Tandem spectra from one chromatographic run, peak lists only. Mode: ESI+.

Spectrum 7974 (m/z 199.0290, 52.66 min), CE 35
96.9920;10000, 82.9582;9336, 157.8447;7153, 111.0287;6309, 181.0310;6152, 107.0557;5679, 68.9576;5566, 80.9007;5562, 95.0296;5249, 120.9882;4785, 93.0155;4387, 114.0379;3782, 99.9597;3315, 163.1628;3115, 78.9559;2654, 128.0932;2544, 125.0246;2510, 139.0547;2245

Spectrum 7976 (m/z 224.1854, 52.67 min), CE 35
206.9951;10000, 182.8604;8545, 208.1250;1624, 200.9091;409, 178.1232;155, 188.0112;154, 164.0264;132

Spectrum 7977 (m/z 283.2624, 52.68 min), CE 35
265.1599;10000, 247.2630;5151, 135.1259;2314, 94.9899;2052, 149.1483;1174, 163.1335;1044, 109.0159;867, 267.0926;835, 239.1359;779, 185.0735;742, 107.1242;720, 165.1064;656, 123.0436;573, 240.9964;571, 205.1548;569, 121.0050;524, 209.1170;477, 169.0288;476

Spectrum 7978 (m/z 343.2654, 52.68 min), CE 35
325.2687;10000, 255.1190;257, 298.0968;204, 269.0490;190, 297.1349;166, 247.2303;152, 307.2729;149, 109.0502;147

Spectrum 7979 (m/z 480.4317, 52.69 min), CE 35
434.0786;10000, 462.3681;8252, 252.9009;4709, 463.1857;4646, 423.1340;4465, 306.3273;3738, 444.1985;3633, 417.0746;3213, 422.2542;3154, 301.1051;2920, 357.3820;2803, 436.1736;2744, 393.2793;2463, 141.9711;2329, 397.0512;2328, 157.0947;2323, 152.8541;2311, 421.0165;2091

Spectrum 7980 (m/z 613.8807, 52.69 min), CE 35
595.1793;10000, 355.9940;8760, 494.8127;6318, 577.0201;6133, 552.5700;5840, 498.9648;5332, 585.9321;5332, 593.3882;5264, 549.0550;4929, 567.9878;4709, 320.3236;4573, 596.0738;3843, 401.3300;3740, 267.3072;3555, 442.0529;3330, 577.8569;2734, 597.5353;2529, 467.4557;2241

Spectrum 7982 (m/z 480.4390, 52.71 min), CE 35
462.8210;10000, 350.1092;2688, 227.9176;2430, 416.8855;2028, 444.3984;1608, 222.8125;1270, 411.0863;1245, 380.6541;1111, 177.0905;1111, 319.0159;963, 422.3065;950, 420.9239;944, 233.0339;909, 463.6738;901, 445.2104;856, 460.4669;850, 433.5103;809, 325.1552;756

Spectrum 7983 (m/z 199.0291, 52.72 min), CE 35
96.9287;10000, 82.9139;9805, 157.9961;5674, 107.0707;4609, 110.9403;4609, 121.0150;4121, 94.9615;4089, 68.9429;3904, 92.9139;3828, 181.0958;3689, 100.0222;2910, 113.9884;2754, 128.1059;2627, 163.1264;2612, 71.9772;2386, 180.1906;2347, 85.9587;1674, 78.9917;1632

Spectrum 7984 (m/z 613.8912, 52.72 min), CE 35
586.8066;10000, 419.3691;9907, 475.2762;8789, 348.2695;8311, 595.4008;7842, 400.4399;6157, 596.1281;5815, 321.2726;4878, 455.3544;4822, 469.7962;4597, 495.4893;4309, 577.4183;4121, 567.7283;3438, 399.3506;3296, 581.3605;2986, 558.4017;2788, 569.0261;2145, 268.0880;2031

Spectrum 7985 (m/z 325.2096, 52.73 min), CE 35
269.2519;10000, 268.1553;4797, 307.2649;876, 267.2680;441, 213.2258;309, 278.9579;241, 265.1613;164, 237.0775;157, 279.8788;151, 283.1688;138, 308.2719;111

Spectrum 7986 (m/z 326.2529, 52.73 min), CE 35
309.1877;10000, 270.2682;8691, 308.2398;6440, 269.2464;2399, 215.0360;2253, 153.0792;1708, 281.2003;1635, 229.0894;1228, 285.0587;1213, 232.9457;765, 298.1560;724, 152.1904;683, 284.1679;574, 186.0578;571, 154.9928;567, 265.9460;540, 280.2194;525, 251.0995;521

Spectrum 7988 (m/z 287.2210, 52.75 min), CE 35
269.0714;10000, 245.9506;1847, 270.0002;1665, 175.0604;1433, 255.0703;884, 270.8298;866, 259.2679;701, 225.0345;695, 199.1099;692, 111.1407;624, 217.1802;597, 223.1219;541, 251.2829;537, 140.1211;515, 186.8014;515, 209.0597;504, 239.1240;467, 145.0179;456

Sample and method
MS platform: LTQ-FT (Thermo Fisher Scientific)
Run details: a blank or control run
Data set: LC-MS analysis of parsley
